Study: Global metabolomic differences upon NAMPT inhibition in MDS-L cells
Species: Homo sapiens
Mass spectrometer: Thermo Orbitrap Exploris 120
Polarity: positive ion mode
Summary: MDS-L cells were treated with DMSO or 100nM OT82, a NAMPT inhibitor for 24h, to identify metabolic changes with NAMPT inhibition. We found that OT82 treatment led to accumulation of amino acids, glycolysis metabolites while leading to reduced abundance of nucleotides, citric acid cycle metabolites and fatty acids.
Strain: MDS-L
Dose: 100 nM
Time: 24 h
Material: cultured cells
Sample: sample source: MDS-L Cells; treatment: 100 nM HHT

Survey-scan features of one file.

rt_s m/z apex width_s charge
46 140.904 8.3e5 4 -
48 382.866 1.5e6 2 -
48 240.925 6.1e5 2 -
48 308.091 2.4e6 1 1
48 330.073 8.2e5 1 1
49 157.035 1.0e6 1 1
49 172.956 5.2e5 10 -
52 79.021 1.2e7 3 -
53 308.091 1.5e6 2 1
55 130.050 5.4e5 3 1
57 172.977 2.4e6 12 -
57 86.097 7.0e5 8 -
60 132.102 3.8e6 9 1
61 100.011 9.6e5 56 -
72 82.537 8.4e5 53 -
82 79.018 6.5e5 45 -
83 90.526 2.2e6 55 -
86 166.086 9.9e5 17 1
86 81.521 8.6e5 53 -
88 119.086 5.9e5 65 -
92 171.993 8.9e5 41 -
92 148.977 7.1e5 35 -
92 130.967 6.5e5 37 -
96 127.039 5.0e5 66 -
97 145.050 6.6e5 60 -
99 98.512 1.8e7 3 -
99 89.507 1.0e7 2 -
99 99.512 4.5e6 52 -
99 110.020 3.7e6 3 -
99 113.964 3.2e6 2 1
99 141.959 3.1e6 2 1
99 182.985 2.7e6 2 1
99 100.510 1.7e6 64 -
99 159.969 1.3e6 2 -
99 99.014 1.2e6 2 -
99 154.990 1.2e6 3 1
99 97.515 1.1e6 3 -
99 87.004 9.3e5 3 -
99 131.974 7.9e5 3 -
99 118.528 7.2e5 2 -
99 172.956 7.2e5 3 -
99 77.999 6.3e5 2 -
99 98.014 6.1e5 4 -
99 90.009 6.0e5 2 -
99 88.509 5.9e5 3 -
101 303.884 4.9e5 9 -
101 158.961 6.1e6 33 1
101 186.956 2.1e6 27 1
101 176.972 1.3e6 32 1
104 199.988 6.9e5 31 -
104 329.160 5.0e5 85 -
104 709.935 1.1e6 1 -
104 710.078 9.0e5 1 -
104 709.792 6.7e5 1 -
104 710.222 5.9e5 1 -
105 828.090 6.9e5 1 -
105 712.220 5.6e5 1 -
105 217.105 5.1e5 1 -
105 149.956 6.1e5 11 -
106 239.149 1.3e6 1 1
106 261.131 1.2e6 1 1
106 292.192 6.0e5 1 2
106 205.097 2.8e6 1 1
106 188.071 2.4e6 1 1
106 294.861 6.6e5 2 3
106 100.076 6.4e5 9 -
106 300.202 5.7e5 2 2
106 305.157 5.0e5 1 -
106 283.175 4.8e5 1 -
107 316.212 5.7e5 1 -
107 344.228 4.8e5 2 1
107 779.611 5.6e5 1 -
107 714.644 6.0e5 1 -
107 779.702 5.5e5 1 -
107 779.519 5.2e5 1 -
108 130.159 1.5e6 2 1
108 249.157 8.3e5 1 -
108 227.175 7.4e5 2 -
108 288.069 1.2e6 1 -
109 241.204 4.9e6 1 -
109 546.270 5.0e5 1 -
109 215.125 6.7e5 2 -
109 453.344 5.7e5 2 -
110 180.065 1.2e6 2 -
110 171.099 1.5e6 2 -
110 102.034 8.8e5 11 -
111 342.264 4.0e6 1 1
111 255.120 5.9e5 2 -
111 404.236 7.6e5 86 -
112 353.117 6.3e6 2 1
112 309.127 7.6e5 2 1
113 403.233 3.3e6 86 -
113 111.519 6.4e5 16 -
113 115.964 7.6e5 11 -
113 273.167 7.0e5 2 1
113 137.133 5.3e5 2 -
113 127.112 5.3e5 2 -
113 114.073 5.3e5 9 -
114 246.243 1.5e6 1 1
114 115.075 4.5e6 3 1
114 113.964 1.3e6 19 -
114 156.991 7.8e5 12 -
114 202.217 7.0e5 1 1
114 269.136 5.7e5 2 1
114 339.142 1.3e6 2 1
115 90.507 1.2e6 16 -
116 111.020 1.2e7 13 -
116 184.986 1.0e6 14 1
116 109.522 6.0e5 13 -
116 163.133 5.2e5 2 1
116 109.101 7.0e6 2 1
116 127.112 2.7e6 2 1
116 185.115 2.5e6 2 1
116 145.122 9.3e5 2 1
117 113.017 7.2e5 13 -
117 139.988 6.3e5 12 -
117 875.917 5.1e5 6 -
117 251.162 5.6e5 1 1
117 112.018 4.7e6 13 -
117 131.534 1.1e6 12 -
117 111.522 1.1e6 12 -
117 876.118 5.9e5 6 -
118 274.274 6.2e6 1 1
118 183.078 1.6e6 1 1
118 154.990 1.4e6 27 1
118 425.215 1.1e6 21 -
118 230.248 2.7e6 1 1
118 290.269 1.2e6 2 1
118 367.132 5.5e5 1 -
118 335.106 7.0e6 2 1
118 160.043 4.7e6 2 1
118 357.088 3.1e6 2 1
118 176.071 3.0e6 2 1
118 186.222 9.9e5 2 1
118 215.530 5.5e5 2 2
119 288.253 1.0e6 2 1
119 272.258 7.8e5 2 1
119 226.180 2.1e6 1 1
119 244.191 1.8e6 1 1
119 266.173 1.1e6 1 1
119 427.267 1.9e6 2 1
119 367.173 1.4e6 2 1
120 288.290 5.6e5 2 1
120 223.988 4.9e5 21 -
121 279.039 6.9e5 2 1
122 760.586 2.1e6 12 1
122 110.522 7.0e5 18 -
122 110.020 7.5e6 26 -
122 99.081 9.6e5 2 1
122 302.305 6.3e5 2 1
122 295.227 5.7e5 2 1
123 299.110 5.6e5 2 1
123 331.248 1.3e6 2 1
123 353.230 1.1e6 2 1
123 343.296 1.1e6 2 1
123 365.278 9.1e5 2 1
123 786.601 8.4e5 12 -
123 427.267 1.4e6 2 1
124 261.110 6.2e5 2 1
125 304.300 1.0e8 2 1
125 369.352 1.9e6 13 -
126 250.178 6.0e6 2 1
126 228.196 4.8e6 2 1
126 213.146 3.5e6 2 1
126 782.568 5.9e5 10 -
126 300.326 6.3e5 2 1
126 479.225 5.6e5 2 1
126 163.112 1.6e6 2 1
126 85.076 8.4e5 2 -
126 113.071 6.2e5 1 -
126 83.060 6.1e5 2 -
126 370.355 5.4e5 13 -
127 353.230 1.6e6 2 1
127 331.248 7.6e5 2 1
127 279.093 5.7e5 2 1
127 90.977 5.8e5 5 -
128 423.236 1.2e6 2 1
128 279.157 5.9e5 2 1
129 226.952 1.3e6 7 -
129 409.175 2.1e6 1 1
129 158.154 3.2e6 1 1
129 387.193 1.0e6 1 1
130 453.168 3.0e6 4 1
130 415.212 7.1e7 2 1
130 460.269 6.0e7 2 1
130 437.194 4.9e7 3 1
130 432.238 3.8e7 2 1
130 851.398 1.5e7 1 1
130 846.443 8.6e6 1 1
130 531.274 2.6e6 1 1
130 255.582 1.9e6 2 2
130 281.138 1.8e6 2 1
130 113.071 1.3e6 1 -
130 124.087 1.2e6 1 -
130 235.069 1.2e6 2 2
130 505.181 1.1e6 2 1
130 867.372 1.1e6 2 1
130 397.201 9.3e5 2 1
130 295.118 9.0e5 2 1
130 119.084 9.0e5 1 1
